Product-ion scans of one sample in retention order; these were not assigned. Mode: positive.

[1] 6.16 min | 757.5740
strong (>30%): 575.5021 390.2707 498.3747
medium (5-30%): 392.2850 576.5072 391.2765 499.3788 480.3638 236.1331 671.5283

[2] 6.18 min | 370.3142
strong (>30%): 86.0660 105.0414 132.0757
medium (5-30%): 284.2812 88.0822 89.0122 320.2791 321.2861 95.0560 106.0422

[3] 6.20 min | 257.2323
strong (>30%): 171.0403 123.0292
medium (5-30%): 69.0378 89.0299 95.0558 135.0943 105.0420 149.1091 81.0387 103.0463

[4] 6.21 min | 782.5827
strong (>30%): 184.0526
medium (5-30%): 695.5249 782.5883 696.5276 185.0563
weak (<5%): 708.5560 697.5346 451.3123 207.9789 124.9746

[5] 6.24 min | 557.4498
strong (>30%): 301.1986
medium (5-30%): 302.2022 236.1326
weak (<5%): 557.4575 538.4442

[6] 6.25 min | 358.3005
strong (>30%): 105.0416
medium (5-30%): 358.3010 122.0696 106.0447
weak (<5%): 148.0518 88.0823 103.0251 190.1023 218.1335

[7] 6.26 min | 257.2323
strong (>30%): 171.0409 123.0283
medium (5-30%): 105.0415 155.0442
weak (<5%): 172.0441 187.1014 125.0444

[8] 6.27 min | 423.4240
strong (>30%): 336.3152 88.0816
medium (5-30%): 337.3190 184.1479 156.1154 170.1313 89.0848 198.1660 71.0528 142.0987

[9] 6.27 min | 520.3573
strong (>30%): 433.2857
medium (5-30%): 434.2888 520.3564 417.2907 435.2993
weak (<5%): 418.2935 461.2821 337.2618 184.0530 436.3011

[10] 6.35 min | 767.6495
strong (>30%): 384.3177 122.0701
medium (5-30%): 385.3212 105.0416
weak (<5%): 386.3249 123.0744 218.1357 232.1527 148.0513 204.1191

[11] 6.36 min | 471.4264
strong (>30%): 105.0415 384.3171 88.0819 122.0698
medium (5-30%): 385.3194 71.0528 148.0532 106.0446 246.1687 123.0738

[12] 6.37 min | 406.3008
strong (>30%): 406.3025
medium (5-30%): 388.3488 105.0420 88.0818 169.0759 346.2974 89.0887 197.1210

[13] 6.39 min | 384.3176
strong (>30%): 105.0417
medium (5-30%): 122.0704 106.0452 384.3167 95.0568 81.0389 148.0531
weak (<5%): 232.1495 204.1188 88.0837

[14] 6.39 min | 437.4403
strong (>30%): 350.3314 88.0816
medium (5-30%): 351.3351 184.1491 170.1329 212.1822 198.1653 226.1980 71.0529 156.1153

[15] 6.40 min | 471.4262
strong (>30%): 105.0415 122.0703 350.3319
medium (5-30%): 88.0819 384.3175 106.0442 236.1329 351.3381 123.0719
weak (<5%): 385.3196

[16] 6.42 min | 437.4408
strong (>30%): 350.3315 88.0819
medium (5-30%): 351.3349 184.1487 198.1654 170.1322 71.0533 212.1824 156.1147 89.0852

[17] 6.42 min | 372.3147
strong (>30%): 322.2983 372.3156 89.0117
medium (5-30%): 105.0433 323.2997 106.0416 83.0551 312.3130
weak (<5%): 111.0891 90.0162

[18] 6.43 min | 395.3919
strong (>30%): 350.3319 88.0817
medium (5-30%): 351.3335 156.1150 312.3129 170.1319 184.1484 198.1664 212.1833 268.2493

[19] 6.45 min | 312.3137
strong (>30%): 312.3136 256.2480
medium (5-30%): 257.2495 242.2316 81.0398
weak (<5%): 88.0818 310.1843

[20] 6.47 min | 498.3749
strong (>30%): 236.1322 498.3752
medium (5-30%): 480.3617 237.1365 144.0770 481.3639
weak (<5%): 401.2154 337.2621 238.1354 119.0594

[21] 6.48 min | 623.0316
strong (>30%): 623.0331 540.0035 477.9858
medium (5-30%): 558.0157 393.9629 415.9645 413.9698 455.9849 475.9878 541.0078

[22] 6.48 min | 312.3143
strong (>30%): 256.2479 312.3135
medium (5-30%): 257.2513 88.0450 102.0640
weak (<5%): 144.1150 105.0432

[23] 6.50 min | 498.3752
strong (>30%): 236.1326 498.3744
medium (5-30%): 480.3658 172.0927 237.1357 116.0248 481.3682
weak (<5%): 144.0761 204.0676 409.2847

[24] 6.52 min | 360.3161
strong (>30%): 105.0414 360.3157
medium (5-30%): 122.0698 106.0454
weak (<5%): 256.2485 103.0278 95.0563

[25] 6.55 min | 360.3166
strong (>30%): 105.0417
medium (5-30%): 360.3164 122.0700 106.0456
weak (<5%): 256.2473 103.0261 79.0230

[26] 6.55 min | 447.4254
strong (>30%): 360.3161 105.0416 122.0694
medium (5-30%): 88.0820 361.3206 71.0536
weak (<5%): 362.3242 106.0448 445.4444 123.0721

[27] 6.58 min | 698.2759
strong (>30%): 88.0819 599.5015
medium (5-30%): 600.5079 263.2236 622.0273 337.2643 601.5079 597.4834 95.0571
weak (<5%): 71.0538

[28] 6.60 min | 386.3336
strong (>30%): 105.0417 386.3336
medium (5-30%): 122.0698 106.0452
weak (<5%): 148.0519 190.1014 103.0249

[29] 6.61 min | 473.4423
strong (>30%): 386.3329 105.0418 122.0700 88.0818
medium (5-30%): 387.3368 236.1325
weak (<5%): 388.3427 148.0518 123.0752 89.0842

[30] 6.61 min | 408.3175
strong (>30%): 408.3170
medium (5-30%): 105.0415 116.0257 172.0946 88.0828 204.0691
weak (<5%): 326.3320 405.4113 106.0410 144.1139

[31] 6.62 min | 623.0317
strong (>30%): 623.0315 540.0041 477.9838
medium (5-30%): 393.9624 558.0152 475.9896 415.9664 455.9807 413.9695 541.0034

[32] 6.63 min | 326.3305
strong (>30%): 326.3304 256.2482
medium (5-30%): 257.2508
weak (<5%): 88.0452 102.0634 158.1315

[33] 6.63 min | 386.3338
strong (>30%): 105.0415 122.0715
medium (5-30%): 386.3307 326.3316 88.0808 327.3353 95.0580 71.0536 106.0442 123.0727

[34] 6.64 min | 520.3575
strong (>30%): 433.2863
medium (5-30%): 434.2909 520.3578 417.2913 184.0535 337.2635 435.2963 418.2943
weak (<5%): 338.2659 405.1727

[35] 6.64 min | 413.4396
strong (>30%): 326.3303 88.0816
medium (5-30%): 327.3343 256.2501 95.0557 119.0581 111.0550 171.0934 207.0809 176.0449

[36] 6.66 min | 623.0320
strong (>30%): 623.0325 540.0032 477.9852
medium (5-30%): 558.0143 455.9828 393.9641 475.9891 541.0063 413.9668 620.4083

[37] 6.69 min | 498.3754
strong (>30%): 236.1331 498.3745
medium (5-30%): 480.3656 237.1345 172.0938 481.3664
weak (<5%): 88.0817 81.0384 238.1366 144.0780

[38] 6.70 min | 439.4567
strong (>30%): 352.3475 88.0815
medium (5-30%): 353.3514 437.1874 354.3542
weak (<5%): 198.1655 184.1484 154.9883 268.2526 212.1817

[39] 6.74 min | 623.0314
strong (>30%): 623.0322 540.0033 477.9848 558.0120
medium (5-30%): 393.9600 475.9916 413.9705 455.9826 541.0035 331.9428

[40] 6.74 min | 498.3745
strong (>30%): 236.1321 498.3735
medium (5-30%): 480.3640 237.1359 495.2933 144.0773 481.3662 172.0948
weak (<5%): 496.3068 105.0406

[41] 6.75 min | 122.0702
strong (>30%): 105.0415 103.0263 77.0065
medium (5-30%): 105.0173 79.0229 95.0199 106.0445 78.0041 80.0269 104.0270

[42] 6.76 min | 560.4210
strong (>30%): 361.1830 417.2476 473.3130 88.0819
medium (5-30%): 362.1869 305.1178 418.2511 474.3169
weak (<5%): 363.1920 419.2548

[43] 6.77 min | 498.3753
strong (>30%): 236.1318 498.3747 495.2946
medium (5-30%): 496.3015 480.3642 237.1352 88.0815 481.3677
weak (<5%): 172.0939 144.0775

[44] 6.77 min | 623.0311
strong (>30%): 623.0313 540.0038
medium (5-30%): 558.0139 477.9821 393.9640 475.9879 455.9826 415.9664 413.9714 282.2668

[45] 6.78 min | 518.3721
strong (>30%): 361.1834 417.2483
medium (5-30%): 305.1182 473.3131 362.1854 433.2860 418.2516 474.3140
weak (<5%): 306.1216 88.0816

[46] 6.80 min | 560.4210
strong (>30%): 361.1838 417.2475
medium (5-30%): 305.1161 362.1862 88.0816 105.0414 558.4590 473.3081 557.4488 418.2522

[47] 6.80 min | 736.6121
strong (>30%): 736.6119 474.3745
medium (5-30%): 498.3728 475.3776 480.3645 456.3596 236.1290 734.5989
weak (<5%): 163.9869 461.2014

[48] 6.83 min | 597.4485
strong (>30%): 319.2130
medium (5-30%): 320.2162 301.1998 597.4476 302.2025
weak (<5%): 595.3704 88.0827 158.9819

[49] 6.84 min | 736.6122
strong (>30%): 736.6110 474.3755
medium (5-30%): 733.5466 498.3725 236.1328 475.3819 734.5542 341.1936 456.3620
weak (<5%): 599.5027

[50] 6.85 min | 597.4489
strong (>30%): 319.2127
medium (5-30%): 320.2159 301.2020 597.4472
weak (<5%): 302.2057 321.2216

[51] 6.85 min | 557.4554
strong (>30%): 557.4541
medium (5-30%): 375.3173 105.0421 119.0585 175.1282 401.3352 95.0560 107.0589 131.0602 429.3676

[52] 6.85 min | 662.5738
strong (>30%): 88.0825
medium (5-30%): 659.4970 89.0867 457.2342 205.0498 622.0243 90.0244 479.2045 501.1939 660.4803

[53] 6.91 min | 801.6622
strong (>30%): 276.2540 516.4732 736.5381 534.4854 696.5426 262.2387
medium (5-30%): 277.2574 259.2253 737.5401 517.4802

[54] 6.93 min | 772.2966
strong (>30%): 88.0819
medium (5-30%): 498.3752 685.3522 184.0542 205.0485
weak (<5%): 89.0855 236.1329 156.9256 479.2170 575.5016

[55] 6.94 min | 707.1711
strong (>30%): 707.1694 622.0272
medium (5-30%): 357.0615 355.0468 551.3198 88.0817 358.0578 284.9929
weak (<5%): 705.4933 241.1752

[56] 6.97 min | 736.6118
strong (>30%): 736.6110 474.3770
medium (5-30%): 619.4724 597.4877 163.9847 575.5025 498.3745 717.4428 475.3734 456.3652

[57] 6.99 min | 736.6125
strong (>30%): 736.6115 474.3747
medium (5-30%): 619.4672 597.4870 717.4464 498.3724 236.1338 575.5050 475.3816 620.4755

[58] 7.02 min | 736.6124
strong (>30%): 736.6105 474.3740
medium (5-30%): 619.4690 597.4857 163.9854 236.1329 498.3740 717.4516 475.3774 620.4733

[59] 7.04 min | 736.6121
strong (>30%): 736.6107
medium (5-30%): 474.3743 236.1301 498.3738 475.3791 163.9853 597.4877 619.4709 575.5001 695.4631

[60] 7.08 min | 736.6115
strong (>30%): 736.6130 474.3739
medium (5-30%): 236.1326 163.9859 498.3830 575.5007 597.4861 635.4764 619.4689 475.3816

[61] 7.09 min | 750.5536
strong (>30%): 750.5527
weak (<5%): 496.3204

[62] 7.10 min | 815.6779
strong (>30%): 276.2549 530.4902 750.5529 548.5023 710.5592 368.3062
medium (5-30%): 531.4919 277.2578 259.2275 272.2441

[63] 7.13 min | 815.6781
strong (>30%): 276.2543 750.5539 530.4874 710.5594
medium (5-30%): 548.5029 368.3052 259.2263 272.2418 531.4976 549.5048

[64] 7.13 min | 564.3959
strong (>30%): 88.0823
medium (5-30%): 282.2654 310.3005 89.0859 71.0526 86.0658
weak (<5%): 281.2830 309.3162 132.0772 299.2923

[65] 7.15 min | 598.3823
strong (>30%): 105.0420 122.0700
medium (5-30%): 106.0444 595.3842 123.0274 319.2132 123.0672
weak (<5%): 317.1929 88.0810 365.0972

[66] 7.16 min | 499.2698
strong (>30%): 236.1325
medium (5-30%): 480.3628 499.2687 237.1367 88.0820 119.0579 105.0411 144.0786
weak (<5%): 365.0970 71.0555

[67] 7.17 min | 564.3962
strong (>30%): 88.0817 282.2681
medium (5-30%): 310.2997 327.3274 561.4014 299.2945 89.0866 311.2992 309.3143 71.0546

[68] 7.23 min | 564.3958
strong (>30%): 310.2988 282.2679 88.0816 299.2921
medium (5-30%): 327.3240 309.3134 311.3035 281.2832 122.0700 132.0786

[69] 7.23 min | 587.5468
strong (>30%): 587.5466
medium (5-30%): 88.0816
weak (<5%): 184.8674 184.9569 132.9605 365.0934 242.9194 584.4907 191.0174 585.4927

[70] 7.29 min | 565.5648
strong (>30%): 310.2982 282.2655 311.3000
medium (5-30%): 327.3245 283.2684 299.2926 309.3150 281.2824 88.0824 284.2749

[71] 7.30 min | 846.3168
strong (>30%): 88.0814
medium (5-30%): 844.5776 184.0532 575.5071 205.0499 89.0845
weak (<5%): 359.0226 843.6026 576.5035 331.2001

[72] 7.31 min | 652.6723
strong (>30%): 282.2656 310.3000 299.2927 327.3267 565.5636 309.3150 281.2816
medium (5-30%): 566.5703 311.3029 283.2676

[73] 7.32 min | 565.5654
strong (>30%): 310.2990 282.2657
medium (5-30%): 283.2676 327.3263 299.2928 311.3003 281.2804 309.3133 88.0825 565.5635

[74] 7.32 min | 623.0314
strong (>30%): 623.0316 540.0043
medium (5-30%): 558.0134 282.2664 393.9632 477.9832 455.9823 475.9879 413.9683 299.2906

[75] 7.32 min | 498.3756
strong (>30%): 236.1318 498.3755
medium (5-30%): 480.3621 88.0819 237.1322 175.0377 105.0421 184.9586
weak (<5%): 172.0937 119.0585

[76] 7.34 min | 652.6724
strong (>30%): 282.2662 310.2990 565.5638 299.2931 327.3253 281.2811 309.3138
medium (5-30%): 566.5690 311.3026 283.2681

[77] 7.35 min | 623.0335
strong (>30%): 623.0322 540.0027
medium (5-30%): 477.9827 282.2650 475.9854 415.9644 558.0161 299.2920 455.9850 393.9641

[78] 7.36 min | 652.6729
strong (>30%): 282.2656 310.2986 299.2931 565.5629 327.3263
medium (5-30%): 281.2811 309.3150 566.5671 283.2687 311.3029

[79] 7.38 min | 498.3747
strong (>30%): 236.1315 498.3759
medium (5-30%): 237.1356 480.3596 88.0806 105.0410 205.0489 122.0705 481.3690 176.0435

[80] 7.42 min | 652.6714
strong (>30%): 310.2987 282.2659 565.5641 327.3260 299.2910 309.3151
medium (5-30%): 281.2802 566.5663 311.3018 283.2679

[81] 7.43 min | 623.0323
strong (>30%): 623.0319 540.0045 477.9830 558.0112
medium (5-30%): 282.2661 393.9601 88.0821 299.2928 455.9793 475.9890

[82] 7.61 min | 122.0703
strong (>30%): 105.0416 77.0077 103.0252 105.0158
medium (5-30%): 95.0208 79.0230 106.0445 104.0305 78.0125 102.0189

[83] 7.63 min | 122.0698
strong (>30%): 105.0420 77.0058 103.0260 79.0232 105.0168
medium (5-30%): 95.0200 106.0463 96.0126 104.0329

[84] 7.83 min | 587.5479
strong (>30%): 587.5473
medium (5-30%): 176.0432 88.0830
weak (<5%): 105.0432 585.4420 122.0700 585.5178 175.0148 116.9709

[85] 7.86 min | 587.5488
strong (>30%): 587.5464
medium (5-30%): 175.0131 88.0819 105.0411
weak (<5%): 184.9587 437.1904 156.9269 205.0453 123.0550 164.9097

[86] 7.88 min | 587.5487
strong (>30%): 587.5481
medium (5-30%): 365.0949 88.0826
weak (<5%): 205.0502 585.3049 156.9217 210.0295 105.0418 438.1864 459.3223

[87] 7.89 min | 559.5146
strong (>30%): 559.5161
medium (5-30%): 184.9589 557.4371 88.0795 162.0315 105.0460
weak (<5%): 205.0450 218.0554 220.0871 176.0441

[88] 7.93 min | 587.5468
strong (>30%): 587.5471
medium (5-30%): 184.9604 156.9247 122.0703
weak (<5%): 176.0442 365.0992 459.3270 437.1894 209.0589 335.0328

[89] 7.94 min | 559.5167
strong (>30%): 559.5160
medium (5-30%): 88.0813 184.9604 175.0158 184.8719 176.0427 204.0420 557.4315 156.9205 197.0563

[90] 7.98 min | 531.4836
strong (>30%): 531.4844
medium (5-30%): 365.0932 184.9576 176.0440 529.4479 342.1955
weak (<5%): 346.9593 529.4199 241.0121 119.0568

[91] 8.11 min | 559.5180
strong (>30%): 559.5159
medium (5-30%): 184.9567 557.4351 122.0680 123.0165 88.0821 216.9102 351.0144 205.0528 242.9208

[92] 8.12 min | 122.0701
strong (>30%): 105.0418 79.0233 103.0257 77.0058
medium (5-30%): 105.0167 95.0201 104.0317

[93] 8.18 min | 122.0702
strong (>30%): 105.0417 103.0253 77.0072 105.0179
medium (5-30%): 79.0227 95.0209 106.0444 96.0179

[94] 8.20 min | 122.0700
strong (>30%): 105.0419 77.0075 103.0252 79.0225
medium (5-30%): 95.0194 105.0166 106.0440 78.0015 104.0315 80.0263

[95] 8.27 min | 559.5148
strong (>30%): 559.5150
medium (5-30%): 184.9592 88.0819 162.0268 248.0721 184.8708 158.9426
weak (<5%): 198.0695 176.0464 156.9262

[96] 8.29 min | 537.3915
strong (>30%): 537.3907
medium (5-30%): 282.2669 184.9594 88.0827 105.0399 200.9551
weak (<5%): 133.9969 283.2676 299.2931 176.0435

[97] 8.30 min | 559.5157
strong (>30%): 559.5162
medium (5-30%): 184.9603 557.4486 341.1942 346.9476 157.9973 305.1491 88.0807 185.9599
weak (<5%): 200.9549

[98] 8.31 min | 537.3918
strong (>30%): 537.3912
medium (5-30%): 282.2661 184.9598 175.0126 105.0434 162.0286
weak (<5%): 283.2628 176.0437 205.0450 200.9544

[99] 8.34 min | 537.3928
strong (>30%): 537.3904
medium (5-30%): 105.0393 282.2641
weak (<5%): 88.0808 184.9579 176.0447 162.0270 205.0492 200.9527 165.0323

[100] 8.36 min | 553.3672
strong (>30%): 550.6266 551.3500 551.6307
medium (5-30%): 184.9602 162.0247 88.0814 175.0331 176.0457 357.1896 191.0211

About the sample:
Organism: Xerocomus spadiceus
Acquired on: impact HD
Setting: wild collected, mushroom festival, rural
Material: mushroom fruiting body tissue
Extract: methanol
Project: Mount Pisgah Mushrooms 2019 Samples
